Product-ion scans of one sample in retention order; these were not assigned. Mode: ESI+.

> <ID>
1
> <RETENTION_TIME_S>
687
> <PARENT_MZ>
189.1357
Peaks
* 66.8818 -> 0.25
* 107.0452 -> 0.23
* 120.9624 -> 0.22
* 131.0828 -> 0.33
* 144.0647 -> 0.21
* 145.0867 -> 0.19
* 146.0867 -> 0.23
* 158.0967 -> 0.25
* 159.0860 -> 0.51
* 160.1035 -> 0.42
* 171.0868 -> 0.69
* 172.0770 -> 0.24
* 172.1067 -> 0.55
* 173.1059 -> 0.39
* 174.1089 -> 1.00
* 175.1130 -> 0.23
* 187.1188 -> 0.35
* 189.1337 -> 0.24

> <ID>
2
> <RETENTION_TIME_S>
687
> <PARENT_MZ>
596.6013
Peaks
* 46.0250 -> 0.18
* 122.0612 -> 0.17
* 133.0744 -> 0.18
* 177.1086 -> 0.19
* 178.9959 -> 0.24
* 194.9932 -> 0.23
* 197.0122 -> 0.17
* 205.1084 -> 0.17
* 213.0034 -> 0.26
* 229.0001 -> 0.18
* 249.0729 -> 0.37
* 265.0672 -> 0.18
* 265.1851 -> 0.18
* 267.0866 -> 0.63
* 281.0983 -> 0.46
* 311.2929 -> 0.53
* 312.3225 -> 0.43
* 596.5957 -> 1.00

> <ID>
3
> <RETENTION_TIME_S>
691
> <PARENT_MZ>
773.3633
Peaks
* 140.8316 -> 0.27
* 147.0736 -> 0.23
* 161.0752 -> 0.27
* 183.9544 -> 0.26
* 184.0685 -> 1.00
* 185.0867 -> 0.25
* 222.9765 -> 0.25
* 223.0781 -> 0.26
* 271.9929 -> 0.28
* 281.0477 -> 0.24
* 345.1621 -> 0.24
* 355.0657 -> 0.53
* 385.2752 -> 0.37
* 390.2895 -> 0.27
* 703.5120 -> 0.32
* 728.4714 -> 0.25
* 771.4841 -> 0.24
* 773.3657 -> 0.56

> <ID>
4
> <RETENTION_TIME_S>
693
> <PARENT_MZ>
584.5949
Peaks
* 231.0821 -> 0.06
* 243.2108 -> 0.06
* 252.2605 -> 0.06
* 265.2432 -> 0.05
* 297.1345 -> 0.09
* 327.0109 -> 0.08
* 343.3239 -> 0.07
* 355.0680 -> 0.06
* 421.3654 -> 0.06
* 432.2242 -> 0.06
* 497.3189 -> 0.07
* 503.0767 -> 0.07
* 540.7637 -> 0.06
* 546.5251 -> 0.06
* 553.2525 -> 0.07
* 576.8979 -> 0.05
* 582.3968 -> 0.06
* 584.5873 -> 1.00

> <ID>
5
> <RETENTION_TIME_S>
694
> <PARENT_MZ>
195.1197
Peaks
* 100.1012 -> 0.53
* 109.0683 -> 0.58
* 121.0214 -> 0.46
* 124.0696 -> 0.59
* 135.0994 -> 0.63
* 136.1061 -> 0.95
* 137.1002 -> 0.58
* 150.1221 -> 1.00
* 151.1258 -> 0.51
* 162.0742 -> 0.75
* 167.0690 -> 0.57
* 168.0760 -> 0.44
* 169.0731 -> 0.53
* 169.0938 -> 0.46
* 177.1059 -> 0.65
* 181.0810 -> 0.44
* 182.0749 -> 0.59
* 183.1000 -> 0.90

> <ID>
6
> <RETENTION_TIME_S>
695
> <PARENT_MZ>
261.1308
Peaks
* 81.0855 -> 0.22
* 120.0776 -> 0.26
* 147.0615 -> 0.25
* 148.0669 -> 0.22
* 162.0487 -> 0.19
* 175.0563 -> 1.00
* 176.0619 -> 0.33
* 186.0868 -> 0.17
* 194.0934 -> 0.17
* 218.0925 -> 0.21
* 231.1273 -> 0.21
* 232.1098 -> 0.17
* 234.1103 -> 0.21
* 236.2490 -> 0.24
* 244.0989 -> 0.22
* 247.1234 -> 0.19
* 248.1203 -> 0.37
* 249.1479 -> 0.25

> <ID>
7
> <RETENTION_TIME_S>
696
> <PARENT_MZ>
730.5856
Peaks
* 122.0984 -> 0.15
* 155.0099 -> 0.13
* 184.0659 -> 0.30
* 213.2220 -> 0.13
* 307.2909 -> 0.17
* 326.2591 -> 0.13
* 339.2862 -> 1.00
* 340.2878 -> 0.53
* 341.2879 -> 0.13
* 365.3074 -> 0.14
* 392.2877 -> 0.29
* 393.2844 -> 0.15
* 427.1018 -> 0.14
* 590.5516 -> 0.19
* 685.4232 -> 0.17
* 687.4460 -> 0.14
* 710.3918 -> 0.24
* 712.3728 -> 0.18

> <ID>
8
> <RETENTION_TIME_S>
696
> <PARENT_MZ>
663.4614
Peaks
* 123.1228 -> 0.19
* 177.0501 -> 0.25
* 209.1166 -> 0.20
* 221.1381 -> 0.20
* 237.1611 -> 0.22
* 280.2675 -> 0.19
* 297.3023 -> 0.16
* 409.2947 -> 0.16
* 495.2632 -> 0.45
* 496.2679 -> 0.17
* 551.1201 -> 0.27
* 551.3239 -> 1.00
* 552.3327 -> 0.34
* 552.5034 -> 0.18
* 607.3917 -> 0.68
* 607.6500 -> 0.30
* 608.3916 -> 0.19
* 663.4606 -> 0.38

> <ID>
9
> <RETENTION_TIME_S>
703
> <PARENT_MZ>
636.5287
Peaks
* 101.9288 -> 0.14
* 164.1092 -> 0.16
* 164.9846 -> 0.16
* 188.1578 -> 0.19
* 195.1035 -> 0.17
* 207.0673 -> 0.19
* 238.9630 -> 0.17
* 267.0852 -> 0.29
* 281.1040 -> 0.16
* 283.2664 -> 0.18
* 297.0999 -> 0.18
* 321.1368 -> 0.15
* 435.2276 -> 0.17
* 459.4334 -> 0.14
* 601.4821 -> 1.00
* 602.4843 -> 0.74
* 603.4819 -> 0.22
* 604.4879 -> 0.17

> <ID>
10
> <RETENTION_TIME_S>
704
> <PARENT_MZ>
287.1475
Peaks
* 65.9040 -> 0.38
* 98.9441 -> 0.67
* 147.0589 -> 0.83
* 172.0949 -> 0.72
* 175.0595 -> 0.74
* 186.0449 -> 0.86
* 228.1423 -> 0.88
* 272.1204 -> 0.95
* 272.1631 -> 0.90
* 273.1467 -> 0.95
* 274.1472 -> 1.00
* 275.1614 -> 0.62
* 285.1378 -> 0.62
* 285.1815 -> 0.72
* 285.3258 -> 0.72

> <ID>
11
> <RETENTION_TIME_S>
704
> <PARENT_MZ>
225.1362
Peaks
* 78.0981 -> 0.37
* 98.9527 -> 0.32
* 116.9649 -> 0.38
* 118.9616 -> 0.65
* 128.8844 -> 0.31
* 131.0802 -> 0.33
* 170.0741 -> 0.37
* 183.0942 -> 0.33
* 185.0963 -> 0.48
* 185.1111 -> 0.35
* 197.1044 -> 0.33
* 198.1126 -> 0.70
* 207.0529 -> 0.31
* 209.1117 -> 0.99
* 211.1150 -> 0.49
* 212.1328 -> 1.00
* 213.1463 -> 0.39
* 225.1390 -> 0.57

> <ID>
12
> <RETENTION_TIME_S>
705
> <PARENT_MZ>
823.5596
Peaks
* 157.0717 -> 0.12
* 161.0624 -> 0.11
* 161.1019 -> 1.00
* 162.1024 -> 0.16
* 162.1220 -> 0.21
* 163.1112 -> 0.09
* 164.1458 -> 0.10
* 166.1570 -> 0.09
* 179.1103 -> 0.09
* 184.0675 -> 0.10
* 282.2827 -> 0.09
* 307.0804 -> 0.12
* 325.0930 -> 0.34
* 520.3029 -> 0.09
* 685.4432 -> 0.11
* 687.4354 -> 0.08
* 819.6220 -> 0.09
* 820.6701 -> 0.09

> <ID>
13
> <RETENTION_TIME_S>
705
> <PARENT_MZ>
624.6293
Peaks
* 147.0541 -> 0.36
* 179.9928 -> 0.34
* 213.2219 -> 0.46
* 230.9911 -> 0.36
* 250.1757 -> 0.38
* 257.2584 -> 0.37
* 268.0921 -> 0.39
* 285.0808 -> 0.36
* 299.0577 -> 0.34
* 300.1115 -> 0.40
* 311.2859 -> 0.46
* 340.3452 -> 0.67
* 371.1178 -> 0.36
* 576.9545 -> 0.38
* 604.4885 -> 0.55
* 622.3276 -> 0.38
* 622.4715 -> 0.38
* 624.6260 -> 1.00

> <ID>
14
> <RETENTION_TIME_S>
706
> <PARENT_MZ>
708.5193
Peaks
* 124.0431 -> 0.32
* 169.1922 -> 0.31
* 184.0706 -> 0.32
* 266.1839 -> 0.31
* 299.1753 -> 0.35
* 335.1926 -> 0.33
* 434.2867 -> 0.34
* 486.3462 -> 0.33
* 551.3124 -> 0.36
* 593.2549 -> 0.38
* 641.4743 -> 1.00
* 642.4814 -> 0.46
* 663.4559 -> 0.50
* 687.4542 -> 0.44
* 694.5911 -> 0.31
* 704.5147 -> 0.34
* 705.5151 -> 0.40
* 706.5213 -> 0.31

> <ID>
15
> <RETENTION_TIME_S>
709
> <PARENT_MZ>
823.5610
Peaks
* 48.9620 -> 0.09
* 71.0401 -> 0.09
* 82.0324 -> 0.08
* 145.0848 -> 0.09
* 158.0903 -> 0.13
* 159.1089 -> 0.09
* 161.1013 -> 1.00
* 162.0664 -> 0.09
* 162.1009 -> 0.16
* 162.1230 -> 0.31
* 184.0680 -> 0.11
* 185.1244 -> 0.10
* 325.0903 -> 0.17
* 524.3543 -> 0.10
* 552.3350 -> 0.09
* 663.4500 -> 0.09
* 685.4265 -> 0.11
* 754.5898 -> 0.09

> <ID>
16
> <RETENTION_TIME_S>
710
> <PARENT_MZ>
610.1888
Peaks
* 98.9043 -> 0.15
* 104.9540 -> 0.14
* 126.1368 -> 0.14
* 149.0408 -> 0.36
* 151.0547 -> 0.14
* 221.0783 -> 0.19
* 239.0888 -> 0.27
* 266.9972 -> 0.25
* 281.0502 -> 0.31
* 285.0042 -> 0.22
* 299.0568 -> 0.53
* 300.0539 -> 0.16
* 311.2771 -> 0.14
* 355.0685 -> 1.00
* 356.0695 -> 0.35
* 357.0605 -> 0.19
* 415.0372 -> 0.45
* 607.3588 -> 0.16

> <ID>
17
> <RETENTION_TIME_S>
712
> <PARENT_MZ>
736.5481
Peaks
* 169.1996 -> 0.47
* 172.1158 -> 0.54
* 173.1536 -> 0.50
* 184.0663 -> 0.83
* 185.0702 -> 0.50
* 192.1661 -> 0.48
* 283.2529 -> 0.47
* 294.3115 -> 0.50
* 339.2802 -> 0.55
* 342.2919 -> 0.53
* 379.0900 -> 0.51
* 463.4591 -> 0.57
* 504.3395 -> 0.47
* 507.4272 -> 0.48
* 607.3866 -> 0.66
* 650.3756 -> 0.47
* 663.4520 -> 1.00
* 665.4806 -> 0.51

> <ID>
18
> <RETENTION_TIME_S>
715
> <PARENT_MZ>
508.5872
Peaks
* 208.9699 -> 0.17
* 222.0563 -> 0.13
* 226.0708 -> 0.13
* 252.2711 -> 0.19
* 252.7281 -> 0.13
* 268.0174 -> 0.20
* 268.3041 -> 0.18
* 274.0374 -> 0.21
* 282.2829 -> 0.14
* 283.1660 -> 0.16
* 307.1456 -> 0.25
* 322.2788 -> 0.14
* 332.2519 -> 0.13
* 363.7881 -> 0.41
* 389.8059 -> 0.16
* 408.7852 -> 0.31
* 462.4021 -> 0.15
* 508.5803 -> 1.00

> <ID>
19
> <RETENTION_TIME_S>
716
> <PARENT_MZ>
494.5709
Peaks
* 172.1079 -> 0.07
* 196.0605 -> 0.05
* 223.0770 -> 0.08
* 241.1081 -> 0.10
* 246.1294 -> 0.06
* 270.3116 -> 0.08
* 271.3234 -> 0.09
* 382.8760 -> 0.04
* 389.3145 -> 0.09
* 398.2964 -> 0.05
* 412.1893 -> 0.06
* 414.2519 -> 0.09
* 437.2218 -> 0.04
* 473.2886 -> 0.06
* 475.8240 -> 0.02
* 476.2494 -> 0.07
* 479.2456 -> 0.06
* 494.5648 -> 1.00

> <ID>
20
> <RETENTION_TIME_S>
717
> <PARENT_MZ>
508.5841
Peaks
* 122.0543 -> 0.15
* 129.9777 -> 0.15
* 184.1078 -> 0.15
* 252.2596 -> 0.14
* 254.2387 -> 0.12
* 275.0854 -> 0.17
* 277.9073 -> 0.11
* 282.3159 -> 0.17
* 298.3457 -> 0.15
* 362.1388 -> 0.14
* 363.7914 -> 0.24
* 395.2726 -> 0.20
* 407.8184 -> 0.11
* 462.9621 -> 0.13
* 487.4072 -> 0.12
* 489.8040 -> 0.17
* 505.3227 -> 0.14
* 508.5815 -> 1.00

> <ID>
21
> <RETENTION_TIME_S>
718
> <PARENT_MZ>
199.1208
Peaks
* 103.0508 -> 0.30
* 131.0666 -> 0.24
* 142.0501 -> 0.23
* 145.0824 -> 0.23
* 155.0693 -> 0.21
* 156.0768 -> 0.22
* 157.0718 -> 0.21
* 168.0629 -> 0.24
* 169.0721 -> 0.36
* 170.0776 -> 0.46
* 181.0705 -> 0.29
* 183.0868 -> 0.29
* 184.0900 -> 0.81
* 184.1083 -> 0.38
* 185.1070 -> 1.00
* 186.1138 -> 0.28
* 197.1103 -> 0.28
* 199.1240 -> 0.23

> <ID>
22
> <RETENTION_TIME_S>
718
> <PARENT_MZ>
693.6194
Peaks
* 207.0559 -> 0.26
* 213.0157 -> 0.30
* 215.1407 -> 0.33
* 230.1422 -> 0.44
* 252.9241 -> 0.26
* 253.0666 -> 0.26
* 311.2938 -> 0.73
* 311.3298 -> 0.33
* 312.2943 -> 0.35
* 313.1826 -> 0.32
* 337.2020 -> 0.29
* 355.1200 -> 0.31
* 430.2695 -> 0.26
* 439.2964 -> 0.26
* 676.6204 -> 0.25
* 691.3637 -> 0.32
* 691.4370 -> 0.27
* 693.6096 -> 1.00

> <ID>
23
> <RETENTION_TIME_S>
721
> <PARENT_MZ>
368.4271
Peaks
* 136.1047 -> 0.24
* 161.1280 -> 0.32
* 170.0651 -> 0.17
* 191.1662 -> 0.28
* 215.9819 -> 0.16
* 265.0096 -> 0.19
* 265.9237 -> 0.23
* 266.9922 -> 0.19
* 283.2663 -> 0.24
* 283.9867 -> 0.27
* 310.8595 -> 0.26
* 324.3200 -> 0.90
* 325.3217 -> 0.20
* 365.9350 -> 0.09
* 366.1900 -> 0.17
* 368.4221 -> 1.00

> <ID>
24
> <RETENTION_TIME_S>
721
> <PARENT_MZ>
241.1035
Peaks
* 58.0400 -> 0.43
* 94.0753 -> 0.52
* 112.9081 -> 0.55
* 156.0793 -> 0.71
* 183.0873 -> 0.47
* 184.0966 -> 0.39
* 196.1080 -> 0.42
* 197.0480 -> 0.38
* 197.1025 -> 0.69
* 198.1097 -> 0.51
* 199.1192 -> 1.00
* 209.1065 -> 0.65
* 211.1129 -> 0.38
* 223.1225 -> 0.72
* 224.1268 -> 0.68
* 225.1429 -> 0.59
* 227.1658 -> 0.40
* 239.1505 -> 0.54

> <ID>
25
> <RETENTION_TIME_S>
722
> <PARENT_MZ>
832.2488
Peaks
* 147.0587 -> 0.12
* 239.0920 -> 0.30
* 281.0445 -> 0.18
* 295.0962 -> 0.14
* 299.0579 -> 0.24
* 300.0556 -> 0.31
* 301.0512 -> 0.12
* 355.0674 -> 1.00
* 356.0645 -> 0.28
* 357.0664 -> 0.22
* 359.0326 -> 0.16
* 360.0309 -> 0.11
* 371.0986 -> 0.12
* 416.0374 -> 0.20
* 429.0862 -> 0.18
* 430.0863 -> 0.19
* 503.1105 -> 0.13
* 505.0966 -> 0.11

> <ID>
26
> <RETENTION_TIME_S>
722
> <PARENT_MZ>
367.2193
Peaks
* 52.9395 -> 0.22
* 161.0068 -> 0.35
* 184.1619 -> 0.25
* 185.8723 -> 0.35
* 212.0845 -> 0.31
* 229.0207 -> 0.31
* 243.0926 -> 0.31
* 252.0831 -> 0.29
* 267.1622 -> 1.00
* 268.1594 -> 0.44
* 277.1750 -> 0.24
* 295.1483 -> 0.24
* 313.1789 -> 0.31
* 324.3387 -> 0.34
* 340.1823 -> 0.26
* 355.0637 -> 0.27
* 365.1377 -> 0.50
* 365.1742 -> 0.62

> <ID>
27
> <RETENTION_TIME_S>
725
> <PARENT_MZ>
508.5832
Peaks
* 167.0483 -> 0.17
* 183.2022 -> 0.10
* 252.2624 -> 0.14
* 272.9912 -> 0.13
* 276.2718 -> 0.11
* 316.7946 -> 0.09
* 354.8130 -> 0.15
* 363.7845 -> 0.11
* 371.1604 -> 0.14
* 381.7932 -> 0.12
* 407.7871 -> 0.13
* 449.7244 -> 0.11
* 454.8185 -> 0.14
* 459.2078 -> 0.13
* 492.5166 -> 0.10
* 505.3535 -> 0.13
* 506.2812 -> 0.14
* 508.5789 -> 1.00

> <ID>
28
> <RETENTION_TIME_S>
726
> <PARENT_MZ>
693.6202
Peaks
* 184.0731 -> 0.13
* 185.0759 -> 0.13
* 200.1211 -> 0.13
* 205.1424 -> 0.14
* 273.8927 -> 0.13
* 311.2893 -> 0.78
* 312.2917 -> 0.31
* 336.1218 -> 0.14
* 350.1998 -> 0.14
* 378.3161 -> 0.17
* 435.2862 -> 0.17
* 473.2419 -> 0.17
* 624.3449 -> 0.14
* 642.9797 -> 0.12
* 677.3796 -> 0.12
* 689.5085 -> 0.13
* 691.6573 -> 0.13
* 693.6144 -> 1.00

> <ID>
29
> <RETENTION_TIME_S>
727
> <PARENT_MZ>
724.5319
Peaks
* 105.0642 -> 0.22
* 121.0586 -> 0.25
* 127.1446 -> 0.21
* 130.0505 -> 0.20
* 147.1026 -> 0.22
* 177.1067 -> 0.19
* 248.2006 -> 0.19
* 264.1524 -> 0.19
* 269.2286 -> 0.25
* 361.2690 -> 1.00
* 362.2784 -> 0.39
* 363.2763 -> 0.26
* 364.2610 -> 0.29
* 438.3217 -> 0.23
* 495.2624 -> 0.23
* 562.8495 -> 0.27
* 705.4976 -> 0.43
* 721.6140 -> 0.37

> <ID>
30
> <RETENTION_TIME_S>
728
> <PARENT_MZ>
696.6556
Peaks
* 201.1301 -> 0.12
* 210.9882 -> 0.14
* 215.8215 -> 0.13
* 240.1642 -> 0.11
* 252.8928 -> 0.15
* 295.0599 -> 0.11
* 311.2888 -> 1.00
* 312.2957 -> 0.11
* 312.3218 -> 0.12
* 315.2990 -> 0.11
* 321.1978 -> 0.17
* 373.2290 -> 0.12
* 378.0286 -> 0.12
* 455.0393 -> 0.12
* 678.5972 -> 0.12
* 693.6106 -> 0.69
* 694.6189 -> 0.25
* 696.6559 -> 0.33

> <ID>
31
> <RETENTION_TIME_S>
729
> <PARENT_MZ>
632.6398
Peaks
* 149.0322 -> 0.36
* 177.1059 -> 0.30
* 215.0215 -> 0.28
* 228.9971 -> 0.25
* 263.2479 -> 0.26
* 268.2983 -> 0.72
* 283.0927 -> 0.30
* 286.3020 -> 0.33
* 355.0831 -> 0.29
* 366.3716 -> 0.26
* 372.1195 -> 0.29
* 373.1026 -> 0.26
* 547.4698 -> 0.28
* 553.8659 -> 0.27
* 570.3321 -> 0.29
* 601.4847 -> 1.00
* 602.4885 -> 0.30
* 616.6243 -> 0.26

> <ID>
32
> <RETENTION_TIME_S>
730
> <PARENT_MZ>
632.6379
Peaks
* 164.9796 -> 0.34
* 191.1225 -> 0.32
* 194.9888 -> 0.32
* 240.2320 -> 0.34
* 263.0831 -> 0.30
* 266.2829 -> 0.41
* 267.2917 -> 0.41
* 268.2933 -> 0.48
* 269.3037 -> 0.80
* 282.1093 -> 0.33
* 372.1000 -> 0.30
* 445.1289 -> 0.38
* 531.4034 -> 0.31
* 533.2211 -> 0.32
* 601.4855 -> 1.00
* 614.6221 -> 0.75
* 615.6213 -> 0.53
* 617.6420 -> 0.44

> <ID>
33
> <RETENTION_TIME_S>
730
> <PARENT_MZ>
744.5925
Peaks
* 131.0690 -> 0.25
* 158.0018 -> 0.29
* 164.0023 -> 0.20
* 184.0687 -> 1.00
* 227.0231 -> 0.25
* 231.1879 -> 0.22
* 260.0905 -> 0.24
* 269.2142 -> 0.23
* 281.2444 -> 0.20
* 286.1671 -> 0.23
* 287.1609 -> 0.23
* 317.9151 -> 0.21
* 339.2419 -> 0.24
* 340.2342 -> 0.20
* 485.1663 -> 0.20
* 507.4068 -> 0.33
* 584.5303 -> 0.24
* 664.4554 -> 0.21

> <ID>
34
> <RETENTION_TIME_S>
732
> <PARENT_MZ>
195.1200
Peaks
* 91.0468 -> 0.50
* 109.0724 -> 0.48
* 110.0854 -> 0.54
* 122.0918 -> 0.53
* 127.0771 -> 0.50
* 129.0404 -> 0.58
* 134.0307 -> 0.57
* 136.1024 -> 0.51
* 150.1190 -> 1.00
* 151.0474 -> 0.58
* 154.1565 -> 0.56
* 155.0471 -> 0.59
* 156.0769 -> 0.49
* 168.0751 -> 0.54
* 180.0943 -> 0.62
* 181.0775 -> 0.55
* 182.0889 -> 0.52
* 183.1008 -> 0.60

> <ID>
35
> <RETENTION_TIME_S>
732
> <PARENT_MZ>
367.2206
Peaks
* 99.9539 -> 0.66
* 201.0368 -> 0.35
* 213.0448 -> 0.61
* 230.1453 -> 0.61
* 267.1647 -> 1.00
* 268.0369 -> 0.44
* 268.1607 -> 0.53
* 277.8248 -> 0.85
* 298.1468 -> 0.49
* 313.2918 -> 0.35
* 320.9800 -> 0.52
* 324.3258 -> 0.61
* 337.4141 -> 0.74
* 349.3475 -> 0.37
* 349.8423 -> 0.61
* 365.1362 -> 0.36
* 365.1739 -> 0.51
* 365.2315 -> 0.65

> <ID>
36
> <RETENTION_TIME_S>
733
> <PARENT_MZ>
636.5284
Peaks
* 111.1099 -> 0.25
* 134.0814 -> 0.23
* 194.9870 -> 0.22
* 233.0673 -> 0.23
* 263.0863 -> 0.22
* 266.2778 -> 0.36
* 268.2847 -> 0.26
* 312.3173 -> 0.24
* 383.2116 -> 0.25
* 465.2732 -> 0.22
* 506.4020 -> 0.23
* 549.3051 -> 0.25
* 601.4858 -> 1.00
* 602.4825 -> 0.69
* 602.5538 -> 0.29
* 603.4838 -> 0.26
* 615.6111 -> 0.22
* 623.3660 -> 0.25

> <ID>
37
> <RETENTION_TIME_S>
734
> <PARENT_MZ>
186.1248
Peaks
* 102.9490 -> 0.44
* 106.0659 -> 0.45
* 109.0434 -> 0.44
* 115.0494 -> 0.50
* 120.0734 -> 0.47
* 131.0508 -> 0.46
* 139.1180 -> 0.61
* 143.0672 -> 0.46
* 144.0750 -> 0.44
* 145.0850 -> 0.46
* 155.0537 -> 1.00
* 158.0894 -> 0.80
* 169.0716 -> 0.67
* 171.0949 -> 0.98
* 172.0994 -> 0.93
* 174.1149 -> 0.81
* 184.1041 -> 0.79
* 186.1262 -> 0.57

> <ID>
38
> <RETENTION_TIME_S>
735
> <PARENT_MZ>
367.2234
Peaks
* 172.1239 -> 0.32
* 179.0999 -> 0.30
* 200.0284 -> 0.29
* 209.1082 -> 0.25
* 238.2411 -> 0.27
* 249.8709 -> 0.31
* 267.1634 -> 1.00
* 270.2436 -> 0.30
* 291.0682 -> 0.32
* 309.1261 -> 0.30
* 324.3266 -> 0.57
* 325.3186 -> 0.28
* 342.1048 -> 0.26
* 343.3128 -> 0.31
* 365.1672 -> 0.35
* 365.1938 -> 0.24
* 365.2343 -> 0.43
* 365.2737 -> 0.27

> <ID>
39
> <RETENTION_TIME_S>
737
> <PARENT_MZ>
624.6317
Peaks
* 161.1278 -> 0.18
* 177.1186 -> 0.18
* 179.9978 -> 0.18
* 199.0076 -> 0.17
* 200.9800 -> 0.22
* 215.0004 -> 0.22
* 232.9726 -> 0.18
* 252.0685 -> 0.18
* 283.0979 -> 0.42
* 305.1816 -> 0.20
* 340.3584 -> 0.43
* 355.0830 -> 0.18
* 400.9887 -> 0.18
* 453.2955 -> 0.19
* 603.4786 -> 0.22
* 604.4866 -> 0.39
* 622.6097 -> 0.28
* 624.6255 -> 1.00

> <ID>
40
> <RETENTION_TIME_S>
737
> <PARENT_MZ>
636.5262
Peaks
* 179.9952 -> 0.12
* 198.9796 -> 0.11
* 230.0040 -> 0.15
* 241.0956 -> 0.12
* 266.2771 -> 0.12
* 281.0991 -> 0.17
* 299.0642 -> 0.11
* 334.1797 -> 0.12
* 355.3257 -> 0.11
* 429.2419 -> 0.13
* 435.2643 -> 0.11
* 469.7717 -> 0.11
* 537.4086 -> 0.13
* 601.4828 -> 1.00
* 602.4898 -> 0.45
* 603.4930 -> 0.30
* 615.6248 -> 0.16
* 616.6371 -> 0.11

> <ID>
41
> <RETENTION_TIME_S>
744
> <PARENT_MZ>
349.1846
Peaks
* 80.9655 -> 0.14
* 91.0453 -> 0.37
* 159.0965 -> 0.35
* 198.2314 -> 0.11
* 201.0369 -> 0.18
* 208.9527 -> 0.31
* 211.2136 -> 0.23
* 214.0713 -> 0.23
* 214.1004 -> 0.22
* 224.1187 -> 0.29
* 238.7879 -> 0.31
* 268.2325 -> 0.05
* 274.1474 -> 0.11
* 290.2099 -> 0.22
* 304.1891 -> 0.29
* 333.1483 -> 0.24
* 347.3240 -> 0.29
* 349.1800 -> 1.00

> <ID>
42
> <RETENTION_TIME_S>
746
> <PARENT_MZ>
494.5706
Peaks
* 150.9912 -> 0.48
* 173.1171 -> 0.84
* 177.1084 -> 0.92
* 226.0619 -> 0.67
* 251.1587 -> 0.83
* 270.3154 -> 0.81
* 273.1161 -> 0.61
* 276.7250 -> 0.77
* 282.3097 -> 1.00
* 328.0910 -> 0.50
* 365.7984 -> 0.88
* 379.2415 -> 0.77
* 389.3073 -> 0.72
* 435.2238 -> 0.67
* 446.2671 -> 0.95
* 450.4630 -> 0.56
* 459.8091 -> 0.58
* 475.9594 -> 0.56

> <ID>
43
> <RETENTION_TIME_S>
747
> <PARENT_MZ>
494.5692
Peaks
* 109.0973 -> 0.13
* 117.0274 -> 0.09
* 187.0351 -> 0.09
* 201.0763 -> 0.11
* 209.0907 -> 0.10
* 223.1248 -> 0.10
* 324.9416 -> 0.13
* 394.6997 -> 0.05
* 418.6657 -> 0.09
* 428.8099 -> 0.11
* 435.4187 -> 0.06
* 460.8205 -> 0.11
* 469.1906 -> 0.07
* 469.6648 -> 0.05
* 472.6964 -> 0.07
* 476.3846 -> 0.06
* 491.4880 -> 0.10
* 494.5630 -> 1.00

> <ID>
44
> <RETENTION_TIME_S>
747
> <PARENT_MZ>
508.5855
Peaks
* 122.0918 -> 0.81
* 155.1263 -> 0.86
* 205.0653 -> 0.84
* 210.9822 -> 0.88
* 223.0000 -> 0.91
* 254.2454 -> 0.77
* 270.9928 -> 0.84
* 285.0439 -> 1.00
* 325.2501 -> 0.89
* 361.7910 -> 0.91
* 363.7763 -> 0.93
* 381.7911 -> 0.84
* 381.8183 -> 1.00
* 426.7936 -> 0.91
* 444.8097 -> 0.67
* 471.1017 -> 0.91
* 488.8144 -> 0.88
* 506.4241 -> 0.77

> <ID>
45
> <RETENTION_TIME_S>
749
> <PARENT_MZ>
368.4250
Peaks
* 109.0932 -> 0.17
* 150.0247 -> 0.24
* 224.1336 -> 0.13
* 266.9990 -> 0.14
* 267.1657 -> 0.09
* 268.2456 -> 0.12
* 284.1614 -> 0.11
* 285.0043 -> 0.12
* 286.8946 -> 0.18
* 298.1333 -> 0.13
* 304.0226 -> 0.17
* 322.1397 -> 0.18
* 324.3186 -> 0.35
* 325.1642 -> 0.15
* 325.3221 -> 0.11
* 341.3801 -> 0.15
* 353.2040 -> 0.16
* 368.4236 -> 1.00

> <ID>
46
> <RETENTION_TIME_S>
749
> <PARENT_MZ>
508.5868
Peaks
* 172.1108 -> 0.13
* 173.0727 -> 0.14
* 177.1614 -> 0.16
* 189.9717 -> 0.13
* 217.1006 -> 0.14
* 239.1447 -> 0.11
* 254.0616 -> 0.11
* 256.2704 -> 0.17
* 319.7964 -> 0.11
* 341.8214 -> 0.11
* 373.0447 -> 0.10
* 381.8030 -> 0.12
* 416.3854 -> 0.16
* 424.1674 -> 0.14
* 445.8217 -> 0.13
* 470.2171 -> 0.11
* 472.1043 -> 0.10
* 508.5796 -> 1.00

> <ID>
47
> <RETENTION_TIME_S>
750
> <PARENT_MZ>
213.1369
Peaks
* 104.0409 -> 0.33
* 143.0669 -> 0.32
* 157.0753 -> 0.37
* 159.0890 -> 0.36
* 159.1668 -> 0.38
* 170.0870 -> 0.48
* 171.0819 -> 0.47
* 172.1075 -> 0.41
* 183.0852 -> 1.00
* 184.0941 -> 0.59
* 185.1030 -> 0.34
* 186.0895 -> 0.54
* 187.0978 -> 0.44
* 195.0901 -> 0.33
* 196.0973 -> 0.60
* 197.0975 -> 0.35
* 200.1250 -> 0.36
* 213.1394 -> 0.47

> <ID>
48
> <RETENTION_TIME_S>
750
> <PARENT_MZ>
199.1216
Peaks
* 71.9925 -> 0.30
* 115.9645 -> 0.35
* 130.8891 -> 0.30
* 132.0640 -> 0.31
* 140.0415 -> 0.39
* 144.0705 -> 0.55
* 157.0799 -> 0.30
* 168.0770 -> 0.49
* 169.0710 -> 0.79
* 170.0854 -> 0.32
* 171.0911 -> 0.62
* 173.1040 -> 0.29
* 181.0762 -> 0.31
* 182.0872 -> 0.35
* 183.0851 -> 0.95
* 184.0940 -> 1.00
* 185.1062 -> 0.68
* 195.0898 -> 0.30

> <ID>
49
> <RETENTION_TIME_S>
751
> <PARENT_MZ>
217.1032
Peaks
* 92.0466 -> 0.42
* 118.0542 -> 0.55
* 146.0571 -> 0.35
* 158.0884 -> 0.50
* 159.0840 -> 0.39
* 160.1015 -> 0.53
* 168.0760 -> 0.36
* 172.1030 -> 0.45
* 173.1055 -> 0.48
* 174.0871 -> 0.49
* 174.1291 -> 0.59
* 175.1230 -> 0.55
* 176.1011 -> 0.51
* 184.1433 -> 1.00
* 186.1086 -> 0.81
* 187.1216 -> 0.51
* 199.1247 -> 0.64
* 213.1002 -> 0.49

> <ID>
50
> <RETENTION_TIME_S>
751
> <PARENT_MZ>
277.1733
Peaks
* 118.9054 -> 0.44
* 150.1198 -> 0.44
* 169.9648 -> 0.57
* 175.0579 -> 1.00
* 187.0489 -> 0.46
* 188.0679 -> 0.49
* 213.0160 -> 0.49
* 218.8749 -> 0.49
* 221.1176 -> 0.60
* 235.0824 -> 0.46
* 235.1148 -> 0.55
* 236.0412 -> 0.49
* 245.0978 -> 0.53
* 255.0647 -> 0.55
* 261.1087 -> 0.50
* 261.1370 -> 0.66
* 262.1422 -> 0.56
* 263.1476 -> 0.47

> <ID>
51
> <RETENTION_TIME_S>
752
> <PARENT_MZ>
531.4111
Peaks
* 95.0758 -> 0.57
* 104.9521 -> 0.75
* 104.9939 -> 0.75
* 166.0957 -> 0.86
* 169.1947 -> 0.72
* 178.9961 -> 0.71
* 187.1060 -> 0.62
* 193.0472 -> 0.55
* 214.9747 -> 0.55
* 229.0030 -> 0.71
* 230.0006 -> 1.00
* 245.1009 -> 0.57
* 266.8788 -> 0.61
* 282.3232 -> 0.71
* 285.0510 -> 0.62
* 459.3230 -> 0.65
* 529.3050 -> 0.65
* 529.4199 -> 0.64

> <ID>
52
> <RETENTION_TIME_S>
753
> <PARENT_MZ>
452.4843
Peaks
* 138.0592 -> 0.12
* 172.1133 -> 0.17
* 172.1629 -> 0.13
* 196.9896 -> 0.16
* 204.0865 -> 0.20
* 225.0608 -> 0.13
* 234.0280 -> 0.18
* 248.0468 -> 0.14
* 254.0615 -> 0.14
* 284.2904 -> 0.25
* 287.0967 -> 0.13
* 300.0221 -> 0.19
* 350.2592 -> 0.16
* 370.7042 -> 0.12
* 385.1768 -> 0.17
* 437.9590 -> 0.14
* 450.2970 -> 0.18
* 452.4782 -> 1.00

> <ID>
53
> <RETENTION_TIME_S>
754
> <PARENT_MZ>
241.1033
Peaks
* 106.8767 -> 0.50
* 155.0667 -> 0.50
* 160.0715 -> 0.52
* 172.1132 -> 0.50
* 183.9972 -> 0.50
* 184.0958 -> 0.68
* 196.0857 -> 0.46
* 197.1041 -> 0.97
* 200.1180 -> 0.48
* 209.1109 -> 0.51
* 210.1035 -> 0.61
* 211.1189 -> 1.00
* 212.1207 -> 0.84
* 224.1276 -> 0.73
* 225.1316 -> 0.62
* 226.1461 -> 0.47
* 239.1538 -> 0.50
* 241.1020 -> 0.56

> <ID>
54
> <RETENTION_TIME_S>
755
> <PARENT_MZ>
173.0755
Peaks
* 62.9448 -> 0.19
* 76.0162 -> 0.25
* 103.0491 -> 0.18
* 131.0680 -> 0.19
* 132.0660 -> 0.21
* 139.0662 -> 0.25
* 144.0762 -> 0.24
* 145.0709 -> 0.91
* 146.0963 -> 0.28
* 147.0831 -> 0.45
* 148.1055 -> 0.18
* 153.0641 -> 0.20
* 155.0532 -> 0.75
* 157.0826 -> 0.29
* 158.0882 -> 0.66
* 159.0858 -> 1.00
* 160.0947 -> 0.59
* 171.0948 -> 0.19

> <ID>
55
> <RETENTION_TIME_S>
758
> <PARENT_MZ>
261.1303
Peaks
* 106.8769 -> 0.24
* 134.0999 -> 0.23
* 146.0499 -> 0.24
* 147.0585 -> 0.43
* 148.0670 -> 0.23
* 174.1265 -> 0.21
* 175.0544 -> 1.00
* 176.0531 -> 0.23
* 180.0250 -> 0.24
* 188.0658 -> 0.37
* 218.1543 -> 0.22
* 220.1011 -> 0.27
* 228.1788 -> 0.24
* 232.1116 -> 0.22
* 245.1071 -> 0.26
* 248.1303 -> 0.20
* 250.2736 -> 0.28
* 261.1314 -> 0.22

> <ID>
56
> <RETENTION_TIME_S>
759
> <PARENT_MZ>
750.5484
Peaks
* 120.9601 -> 0.43
* 121.1002 -> 0.45
* 153.1602 -> 0.45
* 164.0029 -> 0.59
* 173.0256 -> 0.48
* 177.1085 -> 0.38
* 184.0669 -> 1.00
* 229.1536 -> 0.40
* 271.2355 -> 0.39
* 361.2747 -> 0.74
* 362.2748 -> 0.38
* 429.1358 -> 0.41
* 498.3088 -> 0.38
* 609.5059 -> 0.48
* 663.4354 -> 0.45
* 667.4025 -> 0.38
* 710.5040 -> 0.39
* 733.4756 -> 0.57

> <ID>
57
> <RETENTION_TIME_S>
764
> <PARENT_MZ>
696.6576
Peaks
* 88.9482 -> 0.25
* 100.0712 -> 0.24
* 125.1266 -> 0.19
* 134.0858 -> 0.22
* 188.0758 -> 0.20
* 311.2901 -> 1.00
* 312.2921 -> 0.63
* 335.2137 -> 0.22
* 432.7655 -> 0.19
* 439.3170 -> 0.19
* 440.3059 -> 0.21
* 480.3833 -> 0.19
* 525.3021 -> 0.21
* 537.4922 -> 0.23
* 665.8963 -> 0.21
* 693.6097 -> 0.55
* 694.4585 -> 0.24
* 694.6179 -> 0.84

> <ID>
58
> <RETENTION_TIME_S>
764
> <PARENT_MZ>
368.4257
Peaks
* 111.0532 -> 0.16
* 139.0638 -> 0.19
* 141.0038 -> 0.16
* 172.9180 -> 0.08
* 183.1050 -> 0.14
* 217.0006 -> 0.11
* 225.1263 -> 0.12
* 267.0019 -> 0.09
* 267.1645 -> 0.16
* 269.9684 -> 0.09
* 283.2629 -> 0.07
* 310.1443 -> 0.18
* 324.3212 -> 0.33
* 326.2014 -> 0.12
* 347.2494 -> 0.25
* 349.3249 -> 0.18
* 353.1206 -> 0.10
* 368.4230 -> 1.00

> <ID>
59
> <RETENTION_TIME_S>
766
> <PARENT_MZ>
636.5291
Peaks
* 101.0529 -> 0.21
* 145.1159 -> 0.22
* 147.1168 -> 0.23
* 178.9985 -> 0.26
* 223.1425 -> 0.32
* 281.0982 -> 0.36
* 283.1056 -> 0.22
* 295.7981 -> 0.23
* 297.1032 -> 0.22
* 343.2054 -> 0.26
* 355.0674 -> 0.27
* 435.2721 -> 0.26
* 508.1669 -> 0.22
* 537.3976 -> 0.23
* 601.4841 -> 1.00
* 602.4968 -> 0.50
* 603.4892 -> 0.51
* 633.4946 -> 0.23

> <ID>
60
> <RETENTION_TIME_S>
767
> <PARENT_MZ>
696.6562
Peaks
* 111.1182 -> 0.13
* 133.0810 -> 0.15
* 137.0022 -> 0.12
* 141.0843 -> 0.12
* 146.1147 -> 0.12
* 179.1477 -> 0.14
* 229.0148 -> 0.11
* 262.1447 -> 0.11
* 283.2665 -> 0.13
* 311.2935 -> 1.00
* 311.3299 -> 0.11
* 312.2932 -> 0.14
* 318.2413 -> 0.11
* 341.2071 -> 0.12
* 692.8504 -> 0.14
* 693.6132 -> 0.28
* 694.6107 -> 0.19
* 696.6482 -> 0.25

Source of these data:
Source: Homo sapiens
MS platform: maXis
Preparation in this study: Sputum extracted sequentially with ethyl acetate then methanol, dried, redissolved in methanol; Bruker maXis qTOF, water/acetonitrile gradient with 0.1% formic acid, positive mode data-dependent MS/MS.
Clinical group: cystic fibrosis
Extract: ethyl acetate then methanol
Material: sputum
Study: Old Sputum Longitudinal
